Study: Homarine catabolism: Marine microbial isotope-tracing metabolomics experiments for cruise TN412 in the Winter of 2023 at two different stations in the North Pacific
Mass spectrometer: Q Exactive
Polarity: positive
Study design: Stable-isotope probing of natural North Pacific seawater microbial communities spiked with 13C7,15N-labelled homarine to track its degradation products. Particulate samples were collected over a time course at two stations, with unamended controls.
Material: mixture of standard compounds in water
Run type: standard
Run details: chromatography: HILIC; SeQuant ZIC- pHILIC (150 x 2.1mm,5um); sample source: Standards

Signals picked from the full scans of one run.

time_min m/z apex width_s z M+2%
11.33 254.999 3.1e4 12 - -
11.34 94.546 1.2e5 10 - -
11.34 141.005 5.4e4 33 - -
11.36 216.096 5.2e4 13 - -
11.36 112.051 4.4e4 12 - -
11.36 60.058 3.6e4 5 - -
11.36 112.175 2.7e4 13 - -
11.37 95.050 8.7e4 8 - -
11.37 236.074 3.3e4 17 - -
11.37 234.185 3.1e4 106 - -
11.37 256.166 2.9e4 15 - -
11.39 113.110 1.1e5 15 - -
11.39 212.074 9.6e4 40 - -
11.39 290.269 3.2e4 35 - -
11.40 304.013 4.7e4 15 - -
11.40 376.015 3.9e4 12 - -
11.42 279.159 3.9e4 12 - -
11.42 127.021 3.1e4 6 - -
11.42 115.076 3.0e4 29 - -
11.44 290.033 4.4e4 16 - -
11.44 251.037 4.2e4 6 - -
11.44 229.011 3.8e4 17 - -
11.44 84.064 2.8e4 18 - -
11.44 346.026 2.7e4 10 - -
11.44 230.248 2.7e4 7 - -
11.45 288.035 1.4e5 12 - -
11.45 204.996 7.6e4 11 - -
11.45 246.022 6.8e4 13 - -
11.45 167.048 5.3e4 12 - -
11.45 148.004 5.2e4 11 - -
11.45 262.986 4.6e4 13 - -
11.45 287.001 4.5e4 16 - -
11.45 108.012 4.0e4 8 - -
11.45 223.006 2.8e4 8 - -
11.47 207.029 1.2e5 12 - -
11.47 94.546 1.0e5 41 - -
11.47 354.099 3.8e4 45 - -
11.47 187.984 3.6e4 13 - -
11.47 273.006 3.0e4 5 - -
11.47 247.009 3.0e4 8 - -
